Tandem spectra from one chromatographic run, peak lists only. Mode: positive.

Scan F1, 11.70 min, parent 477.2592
113.086 303 | 125.129 268 | 135.110 250 | 169.022 598 | 172.991 294 | 176.104 285 | 181.018 865 | 183.023 669 | 184.987 277 | 199.030 259 | 213.021 330 | 223.064 500 | 281.044 268 | 281.151 259 | 309.117 285 | 344.253 250 | 395.207 508 | 398.332 259 | 411.675 999 | 411.752 642 | 413.222 321 | 415.200 375

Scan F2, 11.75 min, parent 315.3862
95.084 227 | 95.091 283 | 95.097 156 | 102.128 999 | 103.131 234 | 119.087 227 | 146.087 220 | 149.018 170 | 157.086 205 | 157.118 198 | 157.995 220 | 190.048 241 | 197.135 248 | 203.064 262 | 213.030 184 | 235.117 184 | 248.007 163

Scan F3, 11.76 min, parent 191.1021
97.929 349 | 97.936 488 | 101.954 325 | 105.069 558 | 107.083 767 | 108.905 465 | 116.057 674 | 117.079 999 | 119.080 488 | 121.028 627 | 125.093 372

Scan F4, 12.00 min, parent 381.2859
95.078 899 | 95.084 999 | 95.091 579 | 102.134 579 | 106.067 559 | 109.084 500 | 110.094 579 | 110.101 539 | 112.076 639 | 112.082 979 | 112.089 639 | 130.993 639 | 131.000 579 | 156.983 719 | 156.991 579 | 158.091 519 | 158.099 619 | 158.107 639 | 159.083 500 | 170.171 579 | 186.077 659 | 186.086 579 | 191.127 559 | 191.136 699 | 199.003 579 | 199.012 819 | 213.150 579 | 213.160 500 | 215.988 559 | 215.997 679 | 216.006 599 | 216.044 799 | 216.053 639 | 241.035 539 | 342.276 659 | 378.322 539

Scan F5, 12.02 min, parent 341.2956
95.078 282 | 95.084 247 | 97.089 494 | 97.095 999 | 97.102 987 | 97.108 494 | 102.115 376 | 102.121 717 | 102.128 717 | 102.134 329 | 109.084 212 | 109.090 623 | 109.097 823 | 109.104 423 | 135.110 306 | 135.117 388 | 135.124 200 | 155.895 282 | 155.982 235 | 155.990 282 | 156.975 223 | 156.983 364 | 156.991 282 | 158.978 282 | 158.986 235 | 160.971 317 | 160.979 282 | 182.989 353 | 182.997 388 | 223.187 247 | 231.866 188

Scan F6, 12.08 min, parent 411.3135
95.084 746 | 97.095 797 | 97.102 784 | 107.090 759 | 135.110 923 | 161.083 544 | 173.092 721 | 191.092 620 | 201.141 683 | 211.143 784 | 213.150 797 | 215.149 898 | 219.135 999 | 229.137 544 | 245.145 759 | 267.156 809 | 268.184 658 | 287.189 671 | 342.253 898 | 393.315 569

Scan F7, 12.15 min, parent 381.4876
95.078 580 | 95.084 999 | 95.091 797 | 95.097 283 | 97.095 338 | 102.128 621 | 102.134 621 | 102.140 338 | 105.069 310 | 110.114 297 | 122.100 432 | 122.107 364 | 129.066 364 | 136.947 297 | 151.150 297 | 151.158 391 | 159.075 310 | 159.083 391 | 161.091 391 | 161.099 270 | 182.122 283 | 185.125 351 | 187.144 419 | 187.153 338 | 199.128 419 | 199.137 526 | 199.146 364 | 209.118 338 | 209.127 338 | 213.169 297 | 213.178 432 | 213.188 283 | 223.130 310 | 223.140 364 | 313.083 472 | 313.094 405

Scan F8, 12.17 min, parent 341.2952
95.072 430 | 95.078 887 | 95.084 999 | 95.091 638 | 95.097 298 | 96.078 223 | 96.084 414 | 96.090 446 | 96.097 313 | 97.089 197 | 97.095 287 | 97.102 207 | 99.001 340 | 99.007 388 | 99.013 202 | 102.121 159 | 102.128 181 | 107.090 175 | 107.096 144 | 108.085 159 | 109.090 308 | 109.097 388 | 109.104 213 | 109.124 159 | 111.069 191 | 111.076 244 | 121.091 186 | 121.098 159 | 123.112 170 | 125.093 191 | 125.100 149 | 138.871 170 | 162.983 154 | 226.950 202 | 226.960 154 | 235.136 154

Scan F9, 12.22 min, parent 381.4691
102.121 469 | 109.117 484 | 156.014 394 | 156.991 726 | 157.102 469 | 169.088 348 | 185.125 999 | 187.170 484 | 191.144 651 | 198.994 318 | 200.988 363 | 214.014 363 | 222.022 530 | 223.140 454 | 232.117 318 | 237.156 605 | 252.215 303

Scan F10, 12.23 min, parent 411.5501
107.083 443 | 111.116 582 | 117.072 287 | 133.087 313 | 135.110 365 | 144.991 339 | 147.110 504 | 150.137 365 | 155.079 400 | 157.094 486 | 158.978 347 | 173.092 999 | 174.087 434 | 185.125 434 | 191.092 582 | 241.065 330 | 241.173 426 | 253.194 417 | 283.167 295 | 287.199 321 | 370.298 321

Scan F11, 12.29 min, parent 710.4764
100.097 358 | 115.074 337 | 131.998 413 | 167.095 619 | 210.138 423 | 214.162 434 | 224.165 695 | 242.151 706 | 300.194 706 | 363.171 358 | 389.270 337 | 411.675 869 | 411.726 348 | 411.752 999 | 469.334 380 | 649.832 652 | 649.961 652 | 681.453 532 | 706.497 869 | 706.666 337 | 707.544 413

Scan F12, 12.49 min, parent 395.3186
95.078 548 | 95.084 901 | 95.091 719 | 107.083 731 | 109.104 621 | 133.102 621 | 157.102 451 | 159.107 999 | 173.133 853 | 184.107 792 | 195.107 475 | 197.126 779 | 211.171 585 | 212.141 865 | 217.877 487 | 223.140 634 | 225.155 792 | 250.152 536 | 253.184 816 | 307.200 451

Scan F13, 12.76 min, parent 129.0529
125.100 999

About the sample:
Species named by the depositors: Fungi
Acquired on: micrOTOF
Study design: Crude extracts of fungal strains isolated from the root endosphere of various plant species across Europe were profiled by UPLC-HR-ESI-MS/MS for chemotaxonomy. Each run is a different strain grown in pure culture, so there is no designed comparison between conditions.
Preparation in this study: Crude extracts of fungal pure cultures analysed by UPLC-HR-ESI-MS/MS on a micrOTOF instrument.
Material: crude extract of pure culture
Setting: root endosphere of plants, Europe
Method: UPLC-HR-ESI-MS/MS micrOTOF
Dataset: Metabolomics-based chemotaxonomy of root endophytic fungi - UPLC-HR-ESI-MS/MS dataset
